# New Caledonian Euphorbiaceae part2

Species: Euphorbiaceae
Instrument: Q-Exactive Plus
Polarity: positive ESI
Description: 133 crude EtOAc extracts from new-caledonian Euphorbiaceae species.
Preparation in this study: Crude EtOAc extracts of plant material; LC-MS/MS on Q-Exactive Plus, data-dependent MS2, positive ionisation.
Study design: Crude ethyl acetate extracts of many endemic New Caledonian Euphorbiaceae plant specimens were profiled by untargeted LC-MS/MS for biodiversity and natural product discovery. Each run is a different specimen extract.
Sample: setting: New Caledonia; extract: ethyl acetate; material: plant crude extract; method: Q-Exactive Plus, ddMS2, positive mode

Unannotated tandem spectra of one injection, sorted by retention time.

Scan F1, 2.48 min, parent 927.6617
Intense, above 50% of base peak: 927.6611

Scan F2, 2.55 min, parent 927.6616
Intense, above 50% of base peak: 927.6602 | Faint, below 10%: 65.1016

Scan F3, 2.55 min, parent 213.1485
Intense, above 50% of base peak: 71.0497	97.0651	97.1015	125.0961 | Moderate, 10-50%: 55.0549	67.0548	81.0703	83.0859	88.0761	93.0701	107.0857	109.1014	195.1377	213.1478

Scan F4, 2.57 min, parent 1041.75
Intense, above 50% of base peak: 1040.7446	1041.7469

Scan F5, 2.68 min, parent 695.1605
Intense, above 50% of base peak: 167.0701 | Moderate, 10-50%: 163.0388	191.0338	247.0598	301.0698	343.0813	453.0806	481.0763 | Faint, below 10%: 135.0441	168.0734	194.0573	195.0647	223.0593	303.0128

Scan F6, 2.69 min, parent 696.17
Intense, above 50% of base peak: 167.0704 | Moderate, 10-50%: 163.0390	168.0736	191.0339	247.0603	301.0706 | Faint, below 10%: 135.0441	195.0651	223.0597	302.0756	303.0136	343.0813	453.0826	481.0770

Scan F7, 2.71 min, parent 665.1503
Intense, above 50% of base peak: 137.0595	167.0700 | Moderate, 10-50%: 114.0915	161.0228	163.0389	191.0335	247.0596	271.0590	301.0705	303.0136	423.0699	451.0633	453.0799 | Faint, below 10%: 481.0761

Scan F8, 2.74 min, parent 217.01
Intense, above 50% of base peak: 157.0107 | Moderate, 10-50%: 61.0112 | Faint, below 10%: 111.0443	138.9999	155.0704	174.9849

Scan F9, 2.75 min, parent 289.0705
Intense, above 50% of base peak: 153.0179	163.0386 | Moderate, 10-50%: 289.0697 | Faint, below 10%: 64.9955	64.9992	111.0078	123.0440	145.0276	154.0222	164.0427	179.0336	187.0386

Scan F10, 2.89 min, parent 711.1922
Intense, above 50% of base peak: 147.0438	313.0699 | Moderate, 10-50%: 283.0591	323.0905	337.0697	361.0692	379.0805 | Faint, below 10%: 295.0601	309.0753	314.0747	333.0760	351.0865	367.0804	397.0914

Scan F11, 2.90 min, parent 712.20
Intense, above 50% of base peak: 147.0438	313.0698 | Moderate, 10-50%: 148.0468	283.0597	314.0728	323.0910	337.0703	361.0715	379.0805	380.0838 | Faint, below 10%: 119.0492	284.0641	295.0592	338.0739

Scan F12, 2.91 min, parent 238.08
Intense, above 50% of base peak: 176.0466	222.0519	238.0786 | Moderate, 10-50%: 177.0500	178.0624	191.0336	193.0494	194.0535	204.0414	205.0451	207.0285	223.0552 | Faint, below 10%: 192.0378	209.0805

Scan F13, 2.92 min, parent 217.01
Intense, above 50% of base peak: 157.0108 | Moderate, 10-50%: 61.0113 | Faint, below 10%: 79.0216	111.0442	138.9999	155.0698	156.0565	174.9851	202.0623

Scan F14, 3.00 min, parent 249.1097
Intense, above 50% of base peak: 249.1093 | Moderate, 10-50%: 64.9675	188.9250 | Faint, below 10%: 93.0702	101.0016	137.1749	170.9146	187.0751	203.9376	208.9440	226.9268	226.9542	238.8857

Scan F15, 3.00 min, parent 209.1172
Intense, above 50% of base peak: 79.0547	93.0702	95.0859	107.0857	135.1168	145.1010 | Moderate, 10-50%: 55.0549	67.0548	69.0704	81.0703	83.0860	107.0493	121.1012	163.1116

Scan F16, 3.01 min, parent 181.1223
Intense, above 50% of base peak: 79.0547	93.0702	95.0859	107.0857	121.1012	135.1167	145.1011	163.1116 | Moderate, 10-50%: 55.0549	67.0548	81.0703	107.0492	157.0107	181.1220

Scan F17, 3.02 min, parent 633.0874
Intense, above 50% of base peak: 153.0180	317.0650	435.0706 | Moderate, 10-50%: 205.0489	245.0438	257.0432	271.0241	273.0392	275.0545	289.0704	462.0556	589.0989	633.0866 | Faint, below 10%: 501.0790

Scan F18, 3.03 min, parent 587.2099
Intense, above 50% of base peak: 587.2075 | Faint, below 10%: 52.9642	114.0911	125.1457	182.7882

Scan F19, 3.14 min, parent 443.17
Intense, above 50% of base peak: 383.0752	387.1065 | Moderate, 10-50%: 114.0916	246.0861	327.0867	355.0809	388.1117	400.0764	443.1653 | Faint, below 10%: 102.9105	218.0578	359.1111	372.0815	415.1000

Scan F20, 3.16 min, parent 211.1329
Intense, above 50% of base peak: 81.0703	147.1167 | Moderate, 10-50%: 67.0548	69.0704	79.0547	91.0546	97.0651	105.0701	107.0858	119.0856	121.1012	123.1168	157.1009	175.1114

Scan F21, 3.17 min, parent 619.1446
Intense, above 50% of base peak: 167.0701	303.0129	453.0805 | Moderate, 10-50%: 147.0439	163.0389	191.0338	237.0027	247.0602	273.0028	277.0330	301.0710	343.0812	425.0853	481.0754

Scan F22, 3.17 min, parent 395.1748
Intense, above 50% of base peak: 98.0967	311.1167 | Moderate, 10-50%: 182.1537 | Faint, below 10%: 57.0706	96.0812	99.1001	294.0876	312.1194	395.1727

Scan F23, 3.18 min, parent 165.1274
Intense, above 50% of base peak: 121.1012	147.1166	165.1273 | Moderate, 10-50%: 67.0548	81.0703	84.9601	91.0546	93.0702	95.0858	105.0701	107.0857	115.9641	119.0856	142.9667

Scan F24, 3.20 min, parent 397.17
Intense, above 50% of base peak: 98.0967 | Moderate, 10-50%: 99.0999	311.1166	312.1198	313.1138 | Faint, below 10%: 96.0810	114.0914	182.1539	183.1569

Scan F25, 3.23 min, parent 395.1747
Intense, above 50% of base peak: 98.0966	311.1166 | Moderate, 10-50%: 182.1536 | Faint, below 10%: 57.0705	96.0812	99.1000	312.1192	395.1731

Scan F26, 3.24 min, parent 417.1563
Intense, above 50% of base peak: 417.1561 | Moderate, 10-50%: 64.0967	98.0966	167.0703	181.0495 | Faint, below 10%: 86.0167	173.0594	176.2298	182.1543	219.2553	289.3578	314.3307	376.6851

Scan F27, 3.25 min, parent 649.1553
Intense, above 50% of base peak: 167.0700	303.0130	453.0808	481.0744 | Moderate, 10-50%: 153.0182	163.0387	177.0548	193.0126	237.0028	247.0596	277.0333	279.0127	301.0686	343.0821

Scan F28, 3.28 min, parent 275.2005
Intense, above 50% of base peak: 105.0700	119.0855	133.1011	147.1165	275.2001 | Moderate, 10-50%: 67.0548	81.0703	91.0545	93.0701	95.0858	107.0855	131.0855	145.1006	202.0856

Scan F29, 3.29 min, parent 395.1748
Intense, above 50% of base peak: 98.0967	311.1167 | Moderate, 10-50%: 182.1537 | Faint, below 10%: 99.0999	294.0896	312.1200

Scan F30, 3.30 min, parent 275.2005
Intense, above 50% of base peak: 105.0701	119.0856	133.1011	147.1167	275.2002 | Moderate, 10-50%: 67.0548	69.0704	81.0703	91.0546	93.0702	95.0858	107.0858	131.0855	145.1011

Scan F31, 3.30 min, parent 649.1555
Intense, above 50% of base peak: 167.0700	303.0130 | Moderate, 10-50%: 145.0286	163.0389	177.0546	193.0128	218.9927	261.0030	277.0342	279.0140	301.0708	343.0811	453.0825	481.0769

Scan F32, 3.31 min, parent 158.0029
Intense, above 50% of base peak: 106.9922	125.0026 | Moderate, 10-50%: 55.9351	78.9975	97.0079	115.9642	128.9508	135.9453 | Faint, below 10%: 74.9381	90.9481	107.9506	117.9596	146.9613	153.9557

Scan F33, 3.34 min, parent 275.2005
Intense, above 50% of base peak: 105.0702	119.0857	133.1013	147.1169	275.2004 | Moderate, 10-50%: 55.0550	67.0549	79.0548	81.0704	91.0546	93.0704	95.0859	107.0859	145.1014

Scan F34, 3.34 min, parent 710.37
Intense, above 50% of base peak: 267.0674 | Moderate, 10-50%: 245.0464	285.0784	347.1306	365.1411 | Faint, below 10%: 229.0516	257.0829	259.0614	266.0599	267.0961	271.0630	284.0715	295.0613	313.0738

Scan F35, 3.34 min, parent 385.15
Intense, above 50% of base peak: 174.9900	185.0105	189.0058	199.0260	203.0216 | Moderate, 10-50%: 143.0005	155.0002	158.9951	170.9948	173.0109	183.0318	213.0426	267.0667	268.0707

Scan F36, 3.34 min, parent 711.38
Intense, above 50% of base peak: 267.0674 | Moderate, 10-50%: 245.0469	268.0710	285.0780	347.1303	365.1399 | Faint, below 10%: 229.0524	257.0834	259.0636	266.0599	271.0632	297.0774	348.1345	366.1437

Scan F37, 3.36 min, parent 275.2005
Intense, above 50% of base peak: 105.0702	119.0856	133.1012	147.1168	275.2003 | Moderate, 10-50%: 67.0548	69.0705	79.0548	81.0704	91.0546	93.0703	95.0859	107.0858	145.1010

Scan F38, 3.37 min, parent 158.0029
Intense, above 50% of base peak: 106.9922	125.0025 | Moderate, 10-50%: 55.9351	78.9975	97.0079	115.9642	128.9507	135.9452 | Faint, below 10%: 72.9376	74.9381	90.9481	117.9596	146.9612	153.9556

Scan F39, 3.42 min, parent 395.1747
Intense, above 50% of base peak: 98.0967	311.1167 | Moderate, 10-50%: 182.1536 | Faint, below 10%: 57.0704

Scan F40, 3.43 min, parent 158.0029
Intense, above 50% of base peak: 106.9923	125.0027 | Moderate, 10-50%: 55.9351	78.9976	97.0080	115.9643	128.9509	135.9454 | Faint, below 10%: 74.9381	88.9689	90.9482	107.9507	117.9597	146.9613

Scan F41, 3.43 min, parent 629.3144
Intense, above 50% of base peak: 629.3138 | Moderate, 10-50%: 445.1673	497.2713 | Faint, below 10%: 275.0735	313.1261	317.0836	335.0940	335.2149	446.1699	471.2196	498.2735

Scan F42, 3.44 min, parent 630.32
Intense, above 50% of base peak: 497.2712	630.3171 | Moderate, 10-50%: 445.1676	498.2743 | Faint, below 10%: 275.0743	313.1253	317.0841	335.0947	335.2173	337.1929	355.2054	446.1726	499.2758	569.2944

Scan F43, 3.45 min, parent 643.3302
Intense, above 50% of base peak: 497.2721 | Moderate, 10-50%: 498.2757	643.3304 | Faint, below 10%: 89.0605	313.1250	335.2131	337.1960	351.1852	355.2072	459.1851	460.1884	499.2735	513.2393

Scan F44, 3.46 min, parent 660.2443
Intense, above 50% of base peak: 238.0646	268.0758	297.0780	315.0883	349.1461	367.1564	513.2371 | Moderate, 10-50%: 256.0749	257.0835	267.0668	270.0547	333.1753	351.1846	514.2394

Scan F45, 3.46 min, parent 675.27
Intense, above 50% of base peak: 349.1457	367.1564 | Moderate, 10-50%: 238.0645	239.0710	256.0751	257.0829	268.0754	269.0805	297.0786	315.0887	331.1349	368.1593 | Faint, below 10%: 267.0694	298.0817

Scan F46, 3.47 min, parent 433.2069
Intense, above 50% of base peak: 155.0701 | Moderate, 10-50%: 111.0443	173.0807 | Faint, below 10%: 55.0549	83.0496	83.0860	101.0599	113.0601	127.0755	129.0547	156.0732	217.1069

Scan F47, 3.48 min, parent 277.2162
Intense, above 50% of base peak: 81.0704	93.0703	107.0858	121.1013	135.1169 | Moderate, 10-50%: 55.0550	67.0548	69.0705	79.0547	83.0860	95.0859	109.1015	149.1324	277.2165

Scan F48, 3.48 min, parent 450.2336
Intense, above 50% of base peak: 155.0701 | Moderate, 10-50%: 111.0443	173.0809	217.1069 | Faint, below 10%: 83.0494	156.0732	199.0964	433.2051

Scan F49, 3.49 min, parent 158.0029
Intense, above 50% of base peak: 106.9922	125.0025 | Moderate, 10-50%: 55.9351	78.9975	97.0079	115.9642	128.9507	135.9452 | Faint, below 10%: 74.9381	90.9481	107.9505	117.9596	146.9612	153.9557

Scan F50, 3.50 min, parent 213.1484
Intense, above 50% of base peak: 71.0497	97.0651	97.1015 | Moderate, 10-50%: 55.0549	67.0547	81.0704	83.0859	88.0760	93.0704	107.0856	109.1014	125.0960	195.1375	213.1476

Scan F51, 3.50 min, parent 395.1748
Intense, above 50% of base peak: 98.0967	311.1166 | Moderate, 10-50%: 182.1542 | Faint, below 10%: 312.1174

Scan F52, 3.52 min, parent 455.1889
Intense, above 50% of base peak: 455.1878 | Faint, below 10%: 79.0216	110.9773	440.2045

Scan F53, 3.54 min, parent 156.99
Intense, above 50% of base peak: 106.9921	115.9641	125.0025 | Moderate, 10-50%: 74.9380	78.9974	97.0078	133.9745 | Faint, below 10%: 53.9397	61.0112	72.9376	92.9484	110.0714	126.9554	133.9500

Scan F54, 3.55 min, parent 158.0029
Intense, above 50% of base peak: 106.9921	125.0024 | Moderate, 10-50%: 55.9350	78.9974	97.0078	115.9641	128.9506	135.9451 | Faint, below 10%: 74.9380	90.9480	107.9506	117.9595	146.9612	153.9556

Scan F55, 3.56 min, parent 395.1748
Intense, above 50% of base peak: 98.0967 | Moderate, 10-50%: 182.1537	311.1168 | Faint, below 10%: 57.0704	96.0812	312.1174

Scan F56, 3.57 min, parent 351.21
Intense, above 50% of base peak: 55.0548	67.0548	79.0218	81.0704	83.0859	93.0707	229.0737	241.1126	269.1064	319.1869	333.1740 | Moderate, 10-50%: 53.0670	65.0340	113.1119

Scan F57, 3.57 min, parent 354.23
Intense, above 50% of base peak: 354.2332 | Moderate, 10-50%: 177.1275	198.1495	294.2435	317.1944	335.2125 | Faint, below 10%: 93.0704	110.9499	125.0954	126.1281	164.9024	213.0957	221.7737	253.1273

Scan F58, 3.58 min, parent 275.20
Intense, above 50% of base peak: 81.0704	105.0702	119.0857	133.1012	147.1167	275.2004 | Moderate, 10-50%: 67.0549	91.0546	93.0703	95.0859	107.0858	109.0649	121.1013	145.1012

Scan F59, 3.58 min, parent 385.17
Intense, above 50% of base peak: 229.0520	245.0466	267.0677 | Moderate, 10-50%: 185.0101	189.0054	199.0262	227.0364	241.0519	257.0836	285.0780	349.1446 | Faint, below 10%: 170.9949	211.0427	367.1588

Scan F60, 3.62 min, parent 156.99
Intense, above 50% of base peak: 106.9921	115.9641	125.0025 | Moderate, 10-50%: 74.9380	78.9974	97.0079	133.9744 | Faint, below 10%: 53.9398	61.0113	72.9376	92.9484	110.0714	126.9554	133.9500

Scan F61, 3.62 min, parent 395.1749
Intense, above 50% of base peak: 98.0967	311.1167 | Moderate, 10-50%: 182.1537 | Faint, below 10%: 57.0704	312.1192

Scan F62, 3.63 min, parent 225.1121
Intense, above 50% of base peak: 57.0342 | Moderate, 10-50%: 154.0625	165.0063 | Faint, below 10%: 93.0703	137.0118	146.9959	156.9749	165.0548	169.0858	183.0168	192.9112	195.0652	202.8958

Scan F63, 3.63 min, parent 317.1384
Intense, above 50% of base peak: 233.0804	257.1168 | Moderate, 10-50%: 203.0697	259.0957 | Faint, below 10%: 227.0697	229.0858	231.0651	234.0844	242.0933	253.1238	256.1091	258.1205	271.1325	299.1270

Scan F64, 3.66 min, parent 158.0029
Intense, above 50% of base peak: 106.9922	125.0025 | Moderate, 10-50%: 55.9351	78.9975	97.0079	115.9642	128.9507	135.9452 | Faint, below 10%: 74.9381	88.9688	90.9481	107.9506	117.9595	146.9611

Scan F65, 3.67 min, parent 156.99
Intense, above 50% of base peak: 106.9921	115.9641	125.0025 | Moderate, 10-50%: 74.9380	78.9974	97.0078	133.9744 | Faint, below 10%: 53.9397	61.0112	72.9375	92.9483	113.9636	126.9553	133.9500

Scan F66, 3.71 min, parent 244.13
Intense, above 50% of base peak: 203.1041 | Moderate, 10-50%: 116.9719	143.1628	166.9953	184.9694	187.2253	210.8829 | Faint, below 10%: 107.0857	107.9008	132.8226	174.9528	185.0057	187.1479	221.9318

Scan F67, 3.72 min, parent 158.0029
Intense, above 50% of base peak: 106.9922	125.0026 | Moderate, 10-50%: 55.9351	78.9975	97.0079	115.9643	128.9508 | Faint, below 10%: 74.9381	90.9481	107.9508	117.9596	135.9453	146.9613	153.9556

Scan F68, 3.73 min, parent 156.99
Intense, above 50% of base peak: 106.9922	115.9642	125.0025 | Moderate, 10-50%: 74.9380	78.9975	97.0079	133.9745 | Faint, below 10%: 53.9398	61.0114	72.9377	92.9484	113.9638	126.9555	133.9503

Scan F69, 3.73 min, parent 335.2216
Intense, above 50% of base peak: 69.0704	107.0494 | Moderate, 10-50%: 79.0547	81.0703	91.0546	93.0701	95.0858	107.0858	109.1014	111.1171	117.0697	121.1014	131.0851	133.1008

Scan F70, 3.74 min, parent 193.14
Intense, above 50% of base peak: 119.0493 | Moderate, 10-50%: 120.0526	193.1416 | Faint, below 10%: 72.0450	100.0760

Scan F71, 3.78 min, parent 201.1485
Intense, above 50% of base peak: 57.0705 | Moderate, 10-50%: 57.0341	89.0600	109.1013	127.1117	145.1221	201.1481 | Faint, below 10%: 58.0739	67.0547	103.0754	155.9748

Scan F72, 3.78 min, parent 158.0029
Intense, above 50% of base peak: 106.9921	125.0025 | Moderate, 10-50%: 55.9350	78.9975	97.0079	115.9641	128.9507	135.9452 | Faint, below 10%: 72.9377	74.9380	90.9480	107.9506	117.9596	146.9611

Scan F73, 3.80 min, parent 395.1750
Intense, above 50% of base peak: 98.0967	311.1168 | Moderate, 10-50%: 182.1538 | Faint, below 10%: 57.0704	312.1188

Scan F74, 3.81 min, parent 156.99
Intense, above 50% of base peak: 106.9921	115.9641	125.0024 | Moderate, 10-50%: 74.9380	78.9974	92.9484	97.0078	133.9744 | Faint, below 10%: 53.9397	72.9375	110.0713	113.9638	126.9553	133.9501

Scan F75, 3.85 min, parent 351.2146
Intense, above 50% of base peak: 351.2137 | Faint, below 10%: 67.0547	74.9267	79.0215	81.0705	92.9226	95.0858	105.0702	107.0855	135.1168	159.1161	186.8376	263.9392	273.9249

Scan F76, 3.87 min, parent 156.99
Intense, above 50% of base peak: 106.9921	115.9642	125.0025 | Moderate, 10-50%: 74.9380	78.9975	92.9485	97.0079	133.9745 | Faint, below 10%: 53.9397	72.9377	102.0917	113.9637	126.9554	133.9503

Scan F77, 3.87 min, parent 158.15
Intense, above 50% of base peak: 106.9921	125.0025 | Moderate, 10-50%: 55.9351	78.9975	97.0079	102.0916	128.9507	135.9452	158.1538 | Faint, below 10%: 57.0705	90.9479	107.9505	117.9596	146.9612

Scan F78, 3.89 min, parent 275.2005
Intense, above 50% of base peak: 105.0702	119.0857	133.1012	147.1168	275.2006 | Moderate, 10-50%: 63.9472	67.0550	81.0704	91.0546	93.0703	95.0860	107.0860	131.0854	145.1012

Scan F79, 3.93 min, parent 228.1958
Intense, above 50% of base peak: 95.0859	109.1014 | Moderate, 10-50%: 55.0550	67.0549	69.0705	81.0704	83.0860	93.0704	97.1015	119.0858	133.1012	175.1481	212.0655 | Faint, below 10%: 97.0652

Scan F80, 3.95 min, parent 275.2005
Intense, above 50% of base peak: 81.0703	91.0545	93.0702	105.0701	119.0856	133.1011	147.1166	275.2002 | Moderate, 10-50%: 67.0548	79.0547	95.0859	107.0857	131.0855	145.1011

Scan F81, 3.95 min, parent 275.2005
Intense, above 50% of base peak: 81.0703	91.0546	105.0701	119.0856	133.1011	147.1167	275.2001 | Moderate, 10-50%: 67.0548	79.0546	93.0702	95.0858	107.0857	131.0854	145.1010

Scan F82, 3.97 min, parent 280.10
Intense, above 50% of base peak: 219.0567	280.0962 | Moderate, 10-50%: 149.0231	201.0462	220.0605 | Faint, below 10%: 202.0499	234.9508

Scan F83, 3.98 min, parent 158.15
Intense, above 50% of base peak: 106.9922	125.0025 | Moderate, 10-50%: 55.9351	78.9975	97.0079	128.9507	135.9452	158.1537 | Faint, below 10%: 90.9481	102.0916	107.9506	117.9595	146.9611	153.9556

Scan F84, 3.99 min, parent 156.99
Intense, above 50% of base peak: 106.9921	115.9641	125.0025 | Moderate, 10-50%: 74.9380	78.9974	92.9484	97.0079	133.9744 | Faint, below 10%: 53.9397	72.9377	102.0915	110.0716	126.9553	133.9501

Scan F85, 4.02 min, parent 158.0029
Intense, above 50% of base peak: 106.9922	125.0026 | Moderate, 10-50%: 55.9351	78.9975	97.0079	115.9642	128.9508 | Faint, below 10%: 74.9380	90.9480	102.0916	117.9596	135.9453	146.9612	153.9559

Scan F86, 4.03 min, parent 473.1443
Intense, above 50% of base peak: 149.0233	193.0495	341.0653	385.0912 | Moderate, 10-50%: 175.0387	359.0759	429.1173 | Faint, below 10%: 133.0277	150.0268	219.0648	342.0689	360.0782	386.0948	473.1454

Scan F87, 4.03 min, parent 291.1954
Intense, above 50% of base peak: 79.0547	81.0704	107.0858	119.0857	131.0858	135.0805	145.1011	147.0803 | Moderate, 10-50%: 67.0548	93.0704	97.1016	105.0702	109.0651	117.0701

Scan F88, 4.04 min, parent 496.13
Intense, above 50% of base peak: 496.1277 | Moderate, 10-50%: 61.0290	65.0081	97.9082	210.1752

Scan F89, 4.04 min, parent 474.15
Intense, above 50% of base peak: 149.0233 | Moderate, 10-50%: 150.0264	175.0387	193.0494	341.0653	342.0684	359.0760	385.0913	386.0946	429.1178 | Faint, below 10%: 194.0531	219.0648	360.0790	430.1193

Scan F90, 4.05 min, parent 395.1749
Intense, above 50% of base peak: 98.0967	311.1168 | Moderate, 10-50%: 182.1537 | Faint, below 10%: 312.1201

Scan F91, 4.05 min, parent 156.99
Intense, above 50% of base peak: 106.9922	115.9642	125.0025 | Moderate, 10-50%: 74.9381	78.9975	92.9484	97.0079	133.9746 | Faint, below 10%: 53.9398	102.0917	110.0716	113.9636	114.9656	126.9555
